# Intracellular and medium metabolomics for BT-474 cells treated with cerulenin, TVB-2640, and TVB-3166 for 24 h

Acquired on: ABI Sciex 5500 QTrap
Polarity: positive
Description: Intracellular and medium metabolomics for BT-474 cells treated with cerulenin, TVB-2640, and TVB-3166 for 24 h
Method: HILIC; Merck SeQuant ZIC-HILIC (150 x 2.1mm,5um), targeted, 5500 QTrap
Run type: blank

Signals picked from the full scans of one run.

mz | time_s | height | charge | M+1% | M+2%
69.070 | 229 | 1.5e3 | - | - | -
69.070 | 243 | 1.5e3 | - | - | -
69.070 | 251 | 1.0e3 | - | - | -
86.096 | 261 | 2.2e3 | - | - | -
69.070 | 277 | 1.2e3 | - | - | -
69.070 | 283 | 1.1e3 | - | - | -
69.070 | 298 | 9.4e2 | - | - | -
76.039 | 397 | 1.4e5 | - | - | -
90.055 | 415 | 6.7e4 | - | - | -
122.027 | 417 | 9.9e5 | - | - | -
60.080 | 565 | 1.2e3 | - | - | -
60.080 | 606 | 1.2e3 | - | - | -
